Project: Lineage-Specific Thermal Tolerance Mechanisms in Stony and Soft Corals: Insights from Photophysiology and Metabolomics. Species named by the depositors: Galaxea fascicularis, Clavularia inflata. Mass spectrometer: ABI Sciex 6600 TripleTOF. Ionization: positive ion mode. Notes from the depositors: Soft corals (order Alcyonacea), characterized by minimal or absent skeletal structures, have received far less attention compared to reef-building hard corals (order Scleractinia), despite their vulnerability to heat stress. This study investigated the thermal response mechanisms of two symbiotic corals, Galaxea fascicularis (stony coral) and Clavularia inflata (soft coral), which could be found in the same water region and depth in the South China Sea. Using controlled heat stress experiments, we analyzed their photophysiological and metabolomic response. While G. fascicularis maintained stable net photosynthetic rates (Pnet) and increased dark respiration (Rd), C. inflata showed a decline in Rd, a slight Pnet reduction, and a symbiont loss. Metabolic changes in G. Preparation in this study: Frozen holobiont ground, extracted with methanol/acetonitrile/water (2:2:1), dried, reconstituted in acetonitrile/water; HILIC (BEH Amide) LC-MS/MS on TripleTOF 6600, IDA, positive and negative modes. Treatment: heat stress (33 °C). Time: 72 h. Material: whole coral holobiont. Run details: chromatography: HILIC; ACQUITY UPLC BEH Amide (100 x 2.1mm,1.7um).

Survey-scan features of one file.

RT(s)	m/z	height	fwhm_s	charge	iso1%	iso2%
371	1060.649	9.0e5	7	-	-	-
371	902.204	8.1e5	6	-	-	-
371	76.984	8.0e5	3	-	-	-
372	678.771	1.2e7	7	1	13	-
372	732.848	8.9e6	5	1	26	-
372	784.736	7.4e6	7	1	11	-
372	795.739	6.4e6	6	1	13	-
372	780.770	6.4e6	6	1	54	-
372	890.704	5.5e6	6	-	-	-
372	859.711	5.3e6	7	-	-	-
372	1016.659	5.0e6	8	1	45	53
372	752.758	4.1e6	5	-	-	-
372	886.732	3.7e6	5	-	-	-
372	742.756	3.6e6	7	-	-	-
372	858.722	3.6e6	5	-	-	-
372	760.773	3.2e6	3	-	-	-
372	130.958	3.0e6	8	-	-	-
372	700.767	3.0e6	7	-	-	-
372	815.748	2.7e6	7	-	-	-
372	955.687	2.4e6	7	1	40	-
372	659.277	2.2e6	7	-	-	-
372	824.759	2.2e6	7	-	-	-
372	801.776	2.1e6	5	1	36	-
372	835.755	2.1e6	4	-	-	-
372	1135.614	2.1e6	8	-	-	-
372	1155.612	2.0e6	7	-	-	-
372	994.701	2.0e6	6	-	-	-
372	1005.692	1.8e6	7	-	-	-
372	818.724	1.6e6	5	-	-	-
372	765.240	1.6e6	6	-	-	-
372	573.809	1.6e6	3	-	-	-
372	941.722	1.5e6	7	-	-	-
372	278.944	1.3e6	6	-	-	-
372	891.209	1.3e6	5	-	-	-
372	712.759	1.3e6	7	-	-	-
372	877.746	1.2e6	5	-	-	-
372	718.797	1.2e6	7	-	-	-
372	384.908	1.1e6	3	-	-	-
372	488.843	1.1e6	7	-	-	-
372	493.013	9.8e5	10	-	-	-
372	188.068	8.9e5	4	-	-	-
372	974.694	8.4e5	5	-	-	-
372	764.694	7.9e5	5	-	-	-
373	932.703	5.2e6	7	1	19	-
373	806.730	4.5e6	7	-	-	-
373	845.758	2.9e6	7	-	-	-
373	996.667	2.7e6	3	-	-	-
373	275.914	2.3e6	9	-	-	-
373	977.672	2.2e6	6	-	-	-
373	910.722	1.9e6	7	-	-	-
373	1038.667	1.4e6	6	-	-	-
373	766.745	1.3e6	7	-	-	-
373	1100.667	1.3e6	8	-	-	-
373	614.812	1.2e6	6	-	-	-
373	647.782	1.1e6	4	-	-	-
373	1030.151	1.0e6	7	-	-	-
373	977.169	9.1e5	8	-	-	-
373	314.903	3.3e6	9	-	-	-
374	329.007	4.1e6	42	-	-	-
374	128.961	1.7e6	4	-	-	-
375	100.076	5.0e6	2	-	-	-
375	247.004	3.8e6	42	-	-	-
375	262.981	2.6e6	16	-	-	-
375	281.105	1.4e6	9	-	-	-
375	193.053	1.1e7	3	-	-	-
375	347.145	8.8e6	3	1	13	-
375	176.128	8.2e6	5	-	-	-
375	274.126	4.6e6	3	-	-	-
375	215.052	3.8e6	3	-	-	-
375	237.035	1.4e6	3	-	-	-
375	184.133	8.1e5	7	-	-	-
376	99.044	5.0e6	2	-	-	-
377	158.081	1.1e6	5	-	-	-
377	245.150	9.7e5	7	-	-	-
377	278.140	7.9e5	6	-	-	-
377	232.168	6.3e6	5	-	-	-
377	126.077	5.8e6	5	-	-	-
377	71.013	1.4e6	3	-	-	-
377	89.024	1.2e6	3	-	-	-
377	180.979	1.1e6	31	-	-	-
378	114.091	4.2e6	59	-	-	-
378	80.050	2.3e6	6	-	-	-
379	238.129	1.1e7	6	1	17	-
379	146.081	1.0e7	3	-	-	-
379	220.118	7.1e6	5	-	-	-
379	162.113	1.1e7	28	-	-	-
379	204.134	5.1e6	29	-	-	-
379	188.128	4.7e6	6	1	11	-
379	118.086	4.4e6	4	-	-	-
379	193.120	1.4e6	36	-	-	-
379	234.097	1.0e6	3	-	-	-
379	200.128	9.0e5	3	-	-	-
380	104.107	1.2e7	15	-	-	-
380	258.110	6.6e6	4	-	-	-
381	122.071	5.9e6	11	-	-	-
381	101.060	5.3e6	5	-	-	-
381	239.026	2.5e6	13	-	-	-
381	217.155	1.1e6	5	-	-	-
381	192.108	1.0e6	26	-	-	-
381	131.034	8.5e6	3	-	-	-
